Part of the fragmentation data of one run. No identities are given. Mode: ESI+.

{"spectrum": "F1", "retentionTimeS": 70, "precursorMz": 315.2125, "msms": [[101.0008,33],[123.1158,46],[125.0823,34],[130.9501,39],[131.9792,34],[133.9735,36],[144.9807,40],[155.9572,39],[157.0527,37],[162.9739,85],[165.0892,33],[166.9946,38],[167.0795,46],[168.1023,38],[198.1098,41],[210.9127,48],[215.9952,41],[221.0938,34],[230.9822,46],[238.9656,50],[240.1176,43],[240.9840,62],[244.0843,42],[258.2509,37],[267.9478,48],[281.0837,34],[313.1724,33],[313.2087,100]]}

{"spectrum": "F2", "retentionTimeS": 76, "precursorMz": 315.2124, "msms": [[134.9656,27],[137.0009,26],[150.0612,26],[151.0746,32],[158.9611,29],[162.9716,52],[178.9429,35],[195.7716,24],[196.9541,24],[221.1525,25],[234.9457,27],[235.0525,32],[236.9327,48],[237.0399,27],[237.1227,27],[239.0388,30],[240.0214,31],[240.9910,30],[245.9872,31],[246.1120,30],[253.0129,24],[253.1585,25],[256.9550,38],[272.1496,33],[274.9904,28],[285.9116,26],[294.8783,26],[313.2097,100]]}

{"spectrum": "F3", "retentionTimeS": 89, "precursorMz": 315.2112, "msms": [[99.9474,32],[134.9520,39],[136.9593,35],[146.0009,43],[158.9589,31],[162.9736,56],[163.1032,31],[169.1593,42],[178.9520,46],[182.0724,31],[188.9681,35],[197.9714,63],[198.0901,43],[199.1644,38],[208.9605,34],[235.1293,66],[236.9424,36],[238.9809,41],[240.9911,36],[254.9658,34],[256.9593,43],[274.9184,33],[294.2197,37],[295.1558,43],[295.2584,46],[298.1551,33],[313.2124,100],[313.3333,38]]}

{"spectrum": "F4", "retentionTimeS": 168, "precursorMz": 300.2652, "msms": [[110.8588,20],[112.0564,23],[138.0935,19],[140.1433,100],[156.1088,25],[162.9720,79],[180.9834,32],[185.1168,19],[197.0439,22],[197.1389,23],[218.1562,22],[219.1414,31],[223.9442,31],[233.1286,19],[235.1674,25],[239.0947,22],[240.9848,27],[242.9817,22],[243.9910,22],[250.1220,20],[252.2195,25],[257.0114,20],[263.7273,25],[264.7436,19],[281.0636,21],[285.0917,19],[288.0227,21],[291.7636,19]]}

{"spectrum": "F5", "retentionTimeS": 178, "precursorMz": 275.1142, "msms": [[95.0486,42],[105.0690,41],[107.0860,53],[109.0643,54],[118.9449,41],[131.0843,51],[136.0894,61],[139.0704,45],[141.0512,48],[146.1282,53],[150.9550,45],[162.0600,43],[177.0903,45],[188.0935,54],[192.0788,43],[195.0975,65],[205.1154,46],[214.9812,47],[225.0617,44],[227.0476,42],[227.2255,43],[230.1207,45],[235.0130,43],[243.1241,50],[253.0930,43],[254.0652,45],[269.0301,44],[273.1446,100]]}

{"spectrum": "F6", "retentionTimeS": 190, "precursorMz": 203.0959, "msms": [[103.0547,22],[105.0672,23],[109.1036,36],[133.0124,25],[133.0583,22],[134.1026,30],[135.0515,30],[140.9852,23],[143.0843,30],[143.8566,29],[144.0978,28],[145.1048,33],[149.0598,36],[150.0640,33],[150.9527,28],[153.0383,33],[158.1095,30],[162.9732,100],[165.0662,28],[171.0546,28],[175.1230,31],[177.0906,31],[179.0585,26],[183.0889,25],[183.1185,29],[188.1129,26],[197.0077,32],[201.1312,25]]}

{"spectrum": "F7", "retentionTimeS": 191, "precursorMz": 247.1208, "msms": [[54.9656,60],[109.0619,61],[115.0594,64],[129.0595,65],[131.0844,57],[132.0958,61],[136.1081,64],[147.1284,68],[153.0702,61],[156.0805,67],[163.1336,63],[165.0636,57],[165.1300,64],[168.9160,72],[175.1466,63],[187.1069,63],[192.1329,64],[197.0662,75],[202.9343,63],[203.1061,61],[204.1099,100],[205.1118,82],[209.0036,63],[222.1188,54],[224.1581,74],[230.1510,78],[230.1963,72],[245.1023,64]]}

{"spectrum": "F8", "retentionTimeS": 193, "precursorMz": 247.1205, "msms": [[102.0213,22],[121.0662,34],[125.9853,21],[128.0691,20],[128.9851,22],[129.0733,24],[133.1041,25],[157.0625,24],[160.0824,21],[162.0550,24],[163.1129,21],[181.0960,22],[197.0633,28],[201.0745,22],[203.1040,45],[204.1069,100],[205.1128,22],[207.0802,25],[216.0915,23],[217.1242,34],[224.0925,22],[229.1213,34],[230.1090,54],[230.9245,21],[235.0558,23],[244.1493,20],[245.0957,22],[245.1384,21]]}

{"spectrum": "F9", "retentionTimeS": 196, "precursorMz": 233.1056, "msms": [[105.0711,63],[121.0661,78],[123.0804,67],[127.0037,68],[131.0825,68],[135.1115,58],[147.9841,77],[157.0849,56],[158.0067,72],[159.0466,63],[159.0852,75],[159.9791,62],[160.1367,68],[169.1073,63],[173.0536,56],[175.1148,59],[176.0563,68],[191.1436,69],[192.9363,56],[193.1160,67],[195.0596,58],[205.0945,67],[215.1300,56],[216.1616,64],[217.0843,59],[217.1664,57],[231.0851,100],[231.1340,83]]}

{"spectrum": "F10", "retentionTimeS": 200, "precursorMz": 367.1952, "msms": [[123.1199,5],[163.0717,100],[164.0746,9],[165.0945,8],[181.0826,10],[189.1319,5],[218.0352,5],[220.9364,5],[221.1121,6],[239.1282,6],[242.1133,5],[247.1337,9],[265.1423,55],[266.1431,10],[275.1271,6],[279.1588,8],[280.1649,11],[293.1710,14],[303.1586,11],[304.1602,7],[305.1695,8],[321.1656,11],[333.2046,12],[335.1907,6],[349.1955,20],[350.2014,11],[351.2721,6],[365.1945,11]]}

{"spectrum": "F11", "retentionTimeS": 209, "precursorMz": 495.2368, "msms": [[117.0684,20],[161.0592,27],[181.0800,28],[205.0861,24],[219.1039,32],[237.1091,31],[262.1480,31],[263.1257,99],[275.1255,24],[278.1836,26],[279.1205,35],[293.1368,48],[301.1372,34],[318.1709,21],[346.1923,23],[363.1727,100],[363.3329,22],[364.2097,21],[365.1922,51],[381.9915,23],[417.2843,21],[443.2507,32],[461.2439,52],[463.2375,32],[463.3861,21],[464.2347,29],[465.2361,31],[493.2432,35]]}

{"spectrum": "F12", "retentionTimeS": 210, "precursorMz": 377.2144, "msms": [[99.0421,15],[121.0609,14],[125.0575,16],[126.0608,20],[145.0655,16],[151.1115,15],[159.0768,12],[160.0865,16],[174.1024,17],[177.0875,26],[193.0833,18],[201.0936,16],[217.1199,13],[229.1233,18],[243.1357,19],[245.0705,12],[245.1519,79],[246.1537,24],[261.1498,25],[327.1932,24],[328.1951,14],[329.1948,20],[343.2214,63],[344.2289,13],[345.2049,100],[346.2054,21],[357.2084,15],[375.2129,24]]}

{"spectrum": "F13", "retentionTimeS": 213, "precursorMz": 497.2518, "msms": [[149.0688,8],[150.0639,11],[164.0822,13],[168.0790,9],[204.0927,8],[237.1101,8],[245.0816,9],[259.1294,9],[263.1281,31],[264.1256,11],[265.1419,48],[266.1492,9],[276.1656,12],[278.1872,10],[292.1624,9],[293.1405,16],[294.1451,11],[319.1772,10],[363.1784,27],[365.1936,29],[445.2494,12],[454.9722,9],[461.2478,10],[462.2547,9],[463.2563,12],[465.1272,9],[495.2556,100],[495.3827,12]]}

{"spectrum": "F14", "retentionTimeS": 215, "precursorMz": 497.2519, "msms": [[161.0563,12],[163.0446,9],[174.0683,9],[193.0798,14],[265.1386,33],[276.1668,19],[293.1354,12],[293.1751,9],[303.1533,13],[317.1303,10],[321.1632,8],[335.1433,14],[347.1881,10],[359.2171,12],[363.1777,11],[365.1939,53],[366.1898,10],[391.2083,8],[405.2251,12],[429.2683,9],[444.2450,8],[445.2573,10],[461.2539,13],[462.2478,9],[463.2314,37],[464.2688,11],[465.2379,21],[495.2539,100]]}

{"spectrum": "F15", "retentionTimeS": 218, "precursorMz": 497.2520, "msms": [[116.0585,18],[161.0548,37],[173.1034,18],[181.0800,18],[189.0865,24],[194.0992,18],[209.1186,19],[237.1058,20],[265.1418,71],[278.1871,24],[293.1359,38],[293.1726,30],[307.1741,18],[319.1504,18],[348.1910,20],[353.0616,18],[363.1759,24],[365.1944,78],[366.1930,29],[373.1937,21],[391.1988,40],[393.2350,24],[437.2386,19],[447.2386,19],[461.2541,17],[463.2701,39],[465.2493,28],[495.2558,100]]}

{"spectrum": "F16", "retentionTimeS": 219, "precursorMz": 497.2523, "msms": [[161.0595,25],[182.0990,18],[193.0826,19],[194.0963,27],[221.1142,17],[223.1014,17],[239.1236,20],[259.1331,28],[261.1102,18],[264.1412,19],[265.1401,100],[277.1433,18],[278.1414,22],[278.1803,35],[293.1309,44],[293.1723,17],[299.1429,18],[316.2071,18],[363.1750,22],[365.1914,67],[366.1991,30],[377.2231,24],[383.2292,17],[419.2336,21],[445.2657,19],[463.2609,34],[466.2438,21],[495.2499,83]]}

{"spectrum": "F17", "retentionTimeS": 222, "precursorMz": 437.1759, "msms": [[106.0403,25],[133.0696,26],[141.9674,28],[153.0997,31],[173.1191,27],[177.0904,26],[194.0909,25],[195.1403,27],[206.1191,25],[216.1123,27],[221.1143,26],[231.1544,28],[233.1143,51],[234.0744,25],[259.1361,26],[303.1500,39],[311.1562,55],[314.1791,48],[320.1476,25],[321.1776,40],[358.3599,27],[360.2137,29],[361.1933,27],[367.2392,28],[372.9323,25],[378.1736,27],[401.2314,32],[435.2335,100]]}

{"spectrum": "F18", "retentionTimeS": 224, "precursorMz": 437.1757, "msms": [[135.0791,59],[157.1025,62],[165.0891,59],[171.1374,69],[175.0755,77],[181.0851,57],[188.1482,72],[189.0885,55],[199.1109,56],[205.0548,63],[211.1699,72],[217.1137,59],[218.1502,66],[241.0997,56],[255.0974,60],[276.1273,71],[280.1434,72],[301.1407,56],[310.1426,65],[328.2352,57],[337.1321,60],[362.8552,60],[363.0258,66],[389.1783,59],[399.2263,99],[419.2666,78],[434.2875,95],[435.2372,100]]}

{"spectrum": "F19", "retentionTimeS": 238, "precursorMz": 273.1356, "msms": [[99.0816,83],[108.0871,83],[116.9886,69],[119.0816,72],[121.0989,68],[129.0664,73],[133.0672,65],[141.9554,80],[150.0320,69],[151.0765,86],[159.0741,73],[182.1037,75],[185.1354,65],[193.1214,63],[195.1001,68],[195.1679,65],[199.1696,68],[213.1408,79],[215.1795,66],[221.0519,69],[230.0450,82],[231.1814,66],[243.0960,100],[252.0578,90],[253.7479,76],[267.1529,69],[270.2783,65],[271.1667,80]]}

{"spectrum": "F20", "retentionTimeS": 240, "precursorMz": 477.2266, "msms": [[169.1021,18],[190.1324,17],[207.1403,26],[209.1111,21],[219.0992,38],[232.1394,27],[237.1065,23],[247.1335,23],[261.1167,25],[263.1241,83],[264.1277,22],[265.1425,100],[275.1240,25],[277.1400,22],[291.1574,26],[303.1584,22],[345.1676,36],[346.1809,20],[347.1758,21],[349.1960,20],[363.1780,37],[365.1916,51],[416.2139,23],[417.2248,53],[429.1830,22],[441.2228,18],[443.2405,49],[445.2175,26]]}

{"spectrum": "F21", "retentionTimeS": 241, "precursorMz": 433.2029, "msms": [[193.0834,3],[204.0737,4],[219.0976,2],[233.0808,4],[233.1161,2],[235.0927,5],[248.1315,2],[275.1292,3],[275.1561,3],[277.1312,2],[301.1410,100],[302.1440,21],[303.1536,6],[305.1702,2],[317.1296,3],[329.1670,4],[347.1461,2],[357.1681,2],[369.1998,2],[383.1908,2],[385.1924,3],[399.2132,7],[400.2132,3],[401.1950,12],[402.1959,5],[403.2014,5],[415.2144,5],[431.2047,4]]}

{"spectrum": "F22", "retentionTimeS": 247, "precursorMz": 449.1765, "msms": [[123.0804,10],[131.0821,9],[135.0434,8],[185.1360,10],[191.0695,9],[193.1632,11],[214.0107,9],[215.0601,10],[216.1326,9],[235.1312,100],[235.1621,9],[236.1319,21],[237.1368,10],[239.2147,8],[293.1691,8],[293.1964,12],[305.1822,9],[317.1166,8],[317.1742,8],[321.1991,11],[391.2224,8],[392.1678,11],[415.7937,9],[416.2118,8],[417.2168,14],[419.1923,8],[447.1948,11],[447.2570,8]]}

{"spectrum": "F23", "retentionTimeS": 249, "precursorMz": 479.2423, "msms": [[147.0776,7],[148.0858,8],[203.1071,11],[239.1283,7],[247.1284,11],[261.1487,6],[265.1418,16],[275.1251,13],[277.1088,8],[278.1824,6],[279.1213,11],[287.1269,8],[301.1347,7],[319.1505,11],[319.1844,10],[320.1598,8],[345.1667,44],[346.1698,8],[365.1904,31],[401.2321,7],[417.2266,13],[418.2375,7],[443.2362,9],[445.2171,14],[445.2526,15],[446.2180,8],[461.2530,7],[477.2438,100]]}

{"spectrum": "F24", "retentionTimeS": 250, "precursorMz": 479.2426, "msms": [[90.9758,9],[137.0546,12],[137.0755,9],[192.0774,14],[193.0842,13],[229.1145,12],[235.1278,14],[261.1382,10],[273.1428,13],[345.1642,28],[346.1682,12],[347.1824,15],[365.1938,44],[366.2051,10],[372.1944,9],[375.2087,13],[385.1978,14],[399.2096,9],[401.2321,12],[417.2252,17],[434.3092,10],[443.2406,12],[445.2204,20],[445.2492,19],[446.2565,16],[447.2364,11],[475.2384,11],[477.2469,100]]}

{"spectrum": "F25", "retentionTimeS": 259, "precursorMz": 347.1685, "msms": [[125.0935,9],[149.0943,14],[166.0957,14],[176.0803,9],[187.0767,11],[197.1315,10],[202.1385,9],[207.1205,9],[209.1390,10],[233.1134,17],[268.1726,9],[269.2100,9],[273.1455,12],[274.1512,10],[285.1504,14],[286.1505,13],[290.1851,9],[299.1560,9],[299.1982,13],[301.1404,100],[302.1469,19],[303.1564,20],[314.1865,10],[325.2101,11],[342.1645,9],[345.0937,10],[345.1681,23],[345.2374,31]]}

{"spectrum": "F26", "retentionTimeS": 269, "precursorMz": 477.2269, "msms": [[103.0350,19],[163.0720,30],[171.0801,19],[175.0739,30],[189.1350,17],[193.0850,49],[213.1876,20],[225.0738,25],[229.1171,19],[243.1377,20],[246.1249,18],[277.1060,37],[280.1367,18],[285.2126,23],[288.1779,19],[299.1593,18],[345.1678,100],[346.1752,28],[357.1669,27],[365.1984,25],[373.1931,18],[384.2236,19],[390.1760,20],[398.2129,20],[443.2385,73],[445.2208,67],[459.2355,24],[467.7231,22]]}

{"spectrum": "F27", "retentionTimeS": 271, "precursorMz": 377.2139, "msms": [[110.0409,8],[133.0638,7],[177.0865,7],[177.1221,10],[185.1383,7],[189.0855,10],[205.1202,15],[209.0984,7],[223.1319,24],[235.1301,100],[236.1328,19],[237.1628,7],[241.1610,7],[265.1382,7],[287.8941,7],[289.1812,18],[290.1844,27],[295.1658,7],[301.1769,12],[302.1815,12],[303.1988,12],[331.1871,37],[332.1927,11],[333.1606,11],[359.2203,30],[360.2300,13],[375.2120,9],[375.2512,16]]}

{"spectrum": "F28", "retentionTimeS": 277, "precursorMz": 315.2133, "msms": [[69.0309,44],[95.0914,45],[133.0652,50],[135.0769,40],[151.0750,41],[152.1385,49],[163.0727,49],[173.1350,45],[175.1135,44],[192.0888,65],[197.1165,45],[206.1164,45],[211.1324,52],[214.1098,54],[225.1605,60],[227.1118,53],[228.0635,50],[232.0875,47],[234.9981,91],[261.1470,43],[263.1157,50],[275.1686,47],[276.9482,43],[293.1522,42],[312.3160,43],[313.1764,73],[313.2128,100],[313.3016,46]]}

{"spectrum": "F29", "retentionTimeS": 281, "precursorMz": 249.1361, "msms": [[107.0860,48],[108.9206,40],[109.1013,41],[115.9598,41],[131.1071,48],[132.9962,44],[134.0540,50],[139.0258,57],[151.0748,46],[155.8651,62],[157.0974,48],[169.1980,41],[172.0941,41],[173.0955,41],[175.1202,50],[179.9996,41],[182.1234,48],[201.1202,70],[202.1355,41],[209.1761,50],[211.1149,43],[213.1322,47],[221.1468,41],[222.1423,46],[225.0259,48],[236.9361,51],[247.1298,100],[247.1667,78]]}

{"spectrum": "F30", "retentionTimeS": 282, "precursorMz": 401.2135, "msms": [[117.8859,9],[167.0682,16],[179.0743,14],[203.1469,11],[219.0997,50],[220.1058,20],[221.1055,11],[227.1412,14],[229.1185,30],[259.1360,13],[260.1298,18],[270.1584,17],[287.1601,15],[313.1757,11],[314.1850,64],[315.1549,16],[315.1940,19],[327.2299,12],[343.2047,17],[355.1864,100],[356.1929,19],[369.2021,13],[371.2164,11],[372.1884,9],[383.2205,28],[384.2256,19],[385.2252,15],[399.2141,60]]}

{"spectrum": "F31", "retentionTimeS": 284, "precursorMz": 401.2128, "msms": [[178.0985,11],[179.0692,11],[189.0882,18],[207.0995,23],[219.0981,31],[227.1402,11],[229.1208,33],[247.1296,21],[259.1291,15],[269.1548,15],[273.1461,12],[274.1533,18],[277.1404,12],[314.1853,24],[319.2264,12],[325.2086,12],[331.1869,13],[332.9431,13],[343.1815,11],[343.2268,18],[355.1907,100],[356.1946,12],[369.2119,18],[372.1833,14],[383.2164,40],[384.2234,13],[385.2285,12],[399.2179,26]]}

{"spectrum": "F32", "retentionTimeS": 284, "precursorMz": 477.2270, "msms": [[95.0507,3],[108.0211,3],[158.9339,4],[163.0760,3],[164.1190,3],[203.1114,3],[237.1600,3],[249.1461,100],[249.2699,3],[250.1510,20],[251.1531,5],[261.1053,2],[263.1029,2],[267.1602,12],[274.1666,3],[277.0775,3],[277.1075,7],[278.1120,3],[290.1750,4],[293.1341,4],[294.1379,3],[295.1217,3],[371.7384,2],[373.1979,3],[429.2318,3],[445.2067,3],[459.2402,3],[475.0865,3]]}

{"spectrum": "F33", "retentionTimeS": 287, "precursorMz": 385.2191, "msms": [[95.0369,20],[97.0262,17],[97.0615,18],[131.0865,25],[143.0863,16],[145.0643,17],[153.0232,17],[157.0898,17],[170.0999,16],[180.0849,18],[181.1213,37],[185.0813,16],[197.1329,22],[231.1421,17],[248.9018,17],[253.0573,17],[255.0589,16],[260.1344,20],[264.1363,16],[289.0668,17],[299.1107,23],[301.1725,18],[313.1249,22],[322.1517,18],[325.2124,17],[359.2244,17],[368.2200,18],[383.2196,100]]}

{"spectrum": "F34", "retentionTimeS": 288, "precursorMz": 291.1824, "msms": [[132.0270,2],[144.1064,2],[160.1339,8],[219.1711,2],[249.1466,100],[250.1477,17],[251.1527,3],[257.2057,2],[259.0890,2],[267.1553,11],[268.1609,3],[269.1615,3],[289.1346,2],[289.2719,2]]}

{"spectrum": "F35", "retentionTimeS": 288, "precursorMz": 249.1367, "msms": [[62.9960,66],[105.0649,62],[107.0489,84],[133.1017,72],[135.0752,69],[135.1183,72],[144.0880,66],[145.1027,92],[148.9953,83],[153.0848,100],[159.1168,70],[167.9137,62],[173.0954,80],[180.0849,89],[183.0105,80],[191.0995,83],[193.1602,64],[197.0489,70],[199.0966,62],[203.1439,64],[206.0018,72],[208.0951,86],[208.9427,64],[210.1096,69],[224.1251,77],[242.0143,70],[244.1273,66],[247.1302,73]]}

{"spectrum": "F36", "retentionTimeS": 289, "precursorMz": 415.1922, "msms": [[108.0581,11],[133.0626,13],[133.0971,14],[134.0677,11],[187.1447,15],[204.0810,12],[217.1194,12],[218.1970,11],[218.9532,12],[219.1004,17],[233.0787,100],[234.0833,17],[235.0917,46],[247.0872,11],[263.1260,18],[301.1413,79],[302.1483,18],[303.1604,24],[317.1288,17],[328.1627,11],[355.1885,12],[371.1906,12],[373.2548,11],[377.1831,12],[385.2339,20],[387.2106,24],[397.1939,32],[413.2652,25]]}

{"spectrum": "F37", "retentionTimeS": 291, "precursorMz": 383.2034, "msms": [[119.0967,77],[120.0891,70],[144.1093,87],[149.0268,72],[156.0935,72],[157.0797,69],[162.9782,81],[191.1874,87],[197.0741,86],[243.1362,69],[246.0557,75],[247.1308,77],[249.0303,75],[253.0792,75],[265.0036,89],[275.2015,69],[297.0934,73],[300.0680,80],[301.2137,83],[312.8747,70],[315.2094,72],[319.1614,100],[321.2376,72],[325.1338,70],[338.9975,78],[355.2106,77],[381.1601,84],[381.2346,80]]}

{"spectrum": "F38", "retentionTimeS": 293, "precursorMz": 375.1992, "msms": [[109.0284,41],[123.0404,45],[136.0836,70],[139.0724,44],[147.8967,50],[150.9987,45],[155.0905,44],[164.1082,46],[169.0858,45],[187.1526,42],[194.1282,53],[244.1830,43],[249.1518,71],[252.1271,42],[259.1285,50],[263.1440,59],[271.1719,43],[287.1251,59],[289.1405,49],[295.1875,42],[299.1643,100],[317.1733,46],[325.9308,42],[331.1870,68],[341.8799,47],[358.2154,62],[372.2283,57],[373.2032,71]]}

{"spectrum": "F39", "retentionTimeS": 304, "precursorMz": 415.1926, "msms": [[133.1002,7],[187.0742,7],[188.1207,9],[195.1005,7],[207.1024,13],[219.0999,95],[220.1006,11],[233.1148,8],[235.0933,14],[243.1349,26],[245.1155,45],[246.1201,16],[257.1499,9],[259.1297,31],[265.1335,7],[275.1231,7],[285.1463,8],[287.1613,14],[301.1414,7],[303.1524,9],[313.1781,15],[317.1596,7],[331.1532,10],[332.1585,8],[352.2778,9],[371.1838,100],[372.1868,10],[413.2652,23]]}

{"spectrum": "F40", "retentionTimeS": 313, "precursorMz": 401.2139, "msms": [[148.0508,13],[167.0681,15],[178.0938,20],[179.0677,37],[181.1120,12],[207.0996,20],[217.1200,17],[218.1218,16],[219.0988,57],[221.1105,15],[227.1034,19],[229.1193,59],[233.1148,16],[234.1214,14],[246.1247,15],[251.1236,12],[269.1514,17],[275.1270,31],[285.1463,20],[312.1657,18],[315.1562,100],[316.1582,27],[341.2122,14],[345.2447,12],[353.1709,20],[383.2203,42],[384.2138,15],[399.2167,76]]}

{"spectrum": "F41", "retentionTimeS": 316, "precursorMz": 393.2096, "msms": [[138.0653,12],[147.1162,11],[149.0246,25],[152.0818,10],[173.1425,11],[179.1008,10],[189.0855,10],[193.0800,14],[200.1680,11],[205.0834,46],[209.1127,10],[223.1328,22],[237.0860,10],[247.1322,13],[255.1798,10],[269.1475,10],[287.1192,14],[305.1419,17],[306.1840,10],[307.1703,16],[317.1723,10],[325.1449,10],[329.1694,35],[330.1717,12],[347.1825,100],[348.1831,15],[359.2170,57],[360.2225,33]]}

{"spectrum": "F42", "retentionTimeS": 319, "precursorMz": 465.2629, "msms": [[150.0648,10],[194.0939,12],[229.1211,24],[231.1342,8],[237.1508,7],[243.1360,11],[261.1457,12],[263.1236,8],[263.1634,7],[265.1433,19],[277.1455,9],[305.1767,11],[333.2040,100],[334.2066,21],[335.2155,7],[360.2291,13],[365.1954,11],[415.2483,12],[429.2622,10],[432.2787,7],[433.2517,20],[434.2601,8],[445.2557,9],[446.2657,10],[447.2663,7],[462.2549,7],[462.8895,9],[463.2645,47]]}

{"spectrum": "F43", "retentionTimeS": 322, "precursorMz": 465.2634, "msms": [[203.1044,7],[209.1107,7],[231.1320,11],[245.1517,6],[261.1479,13],[262.1561,8],[263.1235,6],[265.1391,14],[276.1664,11],[303.1588,8],[307.1873,8],[333.2038,100],[334.2047,13],[335.2143,6],[345.2039,10],[359.2220,9],[363.1838,11],[364.1832,8],[387.2216,6],[416.2405,7],[429.2548,10],[430.2547,9],[431.2752,9],[432.2855,13],[433.2548,16],[434.2575,7],[462.2499,9],[463.2680,33]]}

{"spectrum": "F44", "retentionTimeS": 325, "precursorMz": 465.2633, "msms": [[165.0831,12],[196.1009,12],[219.1363,12],[235.0927,12],[261.1449,26],[263.1243,22],[264.1257,16],[265.1396,16],[265.1848,15],[307.1911,29],[308.1917,14],[333.2039,100],[334.2049,44],[335.2079,11],[363.2144,12],[365.1980,15],[378.2321,13],[389.2257,11],[403.2342,13],[413.2616,11],[417.2169,16],[429.2612,12],[431.2793,23],[432.2832,13],[433.2562,27],[434.2536,15],[463.2638,16],[463.3266,11]]}

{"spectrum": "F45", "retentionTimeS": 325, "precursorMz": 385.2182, "msms": [[121.1036,14],[125.0980,9],[133.1019,8],[149.0953,9],[156.0891,9],[161.0914,9],[167.1464,9],[169.0973,9],[195.0794,12],[217.1609,9],[219.1186,12],[239.1792,10],[245.1271,8],[265.1049,9],[295.1902,9],[303.2421,13],[305.2103,13],[306.2090,8],[313.1609,9],[315.1433,8],[317.2064,9],[320.2391,9],[323.2035,10],[327.1583,11],[339.2002,8],[343.1224,9],[382.2720,8],[383.2202,100]]}

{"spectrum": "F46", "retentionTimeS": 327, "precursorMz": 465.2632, "msms": [[195.1005,14],[243.1350,14],[249.1427,10],[261.1460,19],[263.1267,34],[263.1614,30],[264.1324,10],[265.1415,16],[272.1404,11],[305.0850,9],[307.1900,20],[333.2043,100],[334.2047,26],[349.1906,13],[360.0742,11],[363.2092,12],[365.1950,22],[385.2270,16],[387.2169,12],[415.2451,16],[419.2495,12],[431.2772,30],[432.2758,21],[433.2606,55],[434.2581,10],[448.2675,16],[449.2259,9],[463.2678,28]]}

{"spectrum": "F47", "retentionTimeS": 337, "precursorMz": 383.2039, "msms": [[117.0661,37],[128.0613,35],[137.1012,44],[138.1004,37],[145.9718,35],[147.0824,40],[147.1211,38],[192.0748,44],[201.1237,42],[204.1778,40],[231.1398,38],[247.1280,40],[252.1212,38],[252.9846,36],[253.1746,44],[265.1757,38],[274.1102,35],[293.1807,38],[303.8865,36],[311.1915,35],[315.1922,46],[316.1646,37],[320.8993,36],[321.2053,72],[324.2664,36],[326.2189,36],[336.9345,42],[367.2457,100]]}

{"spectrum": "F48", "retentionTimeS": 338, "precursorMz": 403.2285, "msms": [[132.9962,10],[179.0700,13],[207.0990,19],[217.1250,10],[219.0976,80],[220.1006,25],[231.1355,31],[233.1137,19],[234.1227,12],[245.1179,13],[255.0625,12],[259.1310,12],[260.1412,18],[274.1567,30],[275.1552,15],[283.2632,16],[285.1483,12],[286.1555,15],[288.1665,14],[315.1576,95],[316.1621,13],[367.2585,17],[369.2052,11],[383.2224,27],[384.2227,33],[385.2368,35],[386.2360,17],[401.2274,100]]}

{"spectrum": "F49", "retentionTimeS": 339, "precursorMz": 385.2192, "msms": [[105.0732,28],[124.9955,27],[143.0842,26],[144.0979,24],[151.1189,28],[155.0885,30],[159.1210,23],[165.0763,28],[171.1166,23],[187.1178,24],[207.1376,22],[214.1330,25],[219.1390,21],[227.1447,27],[266.2076,32],[279.2181,25],[293.1794,43],[303.2072,24],[307.1665,24],[319.9021,22],[321.2067,100],[322.2154,32],[323.2506,39],[367.2484,39],[368.2202,22],[371.2335,22],[383.2199,94],[383.2841,24]]}

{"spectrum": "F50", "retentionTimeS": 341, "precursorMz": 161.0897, "msms": [[68.9614,35],[100.9998,26],[105.0344,34],[105.0715,42],[115.0508,24],[116.0563,28],[117.0727,29],[117.9334,24],[121.0597,33],[121.9635,25],[128.0601,69],[128.0849,40],[131.0500,27],[133.0663,39],[133.0979,94],[139.9839,41],[142.0742,25],[143.0341,34],[143.0850,56],[145.0650,30],[145.9936,31],[146.0739,100],[147.0740,30],[149.8908,34],[155.0587,28],[158.0018,31]]}

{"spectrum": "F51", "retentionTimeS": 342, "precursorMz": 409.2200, "msms": [[115.0572,7],[128.0601,7],[131.0866,7],[152.0157,5],[161.1317,6],[166.0930,6],[180.1038,8],[194.1271,7],[195.0736,7],[203.1413,6],[207.9748,7],[209.0524,6],[219.1066,7],[233.0798,6],[233.1406,7],[253.2032,6],[289.1754,6],[327.1975,7],[329.1047,6],[341.2408,6],[344.2620,9],[348.2505,6],[349.0420,6],[352.2825,6],[361.1965,6],[373.2508,8],[393.2088,6],[407.2404,100]]}

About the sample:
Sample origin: Cyanobacteria
Acquired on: maXis
Preparation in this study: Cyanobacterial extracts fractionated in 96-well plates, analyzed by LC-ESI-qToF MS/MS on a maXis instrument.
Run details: method: LC-ESI-qToF MS/MS, maXis
Project: Cyanobacteria
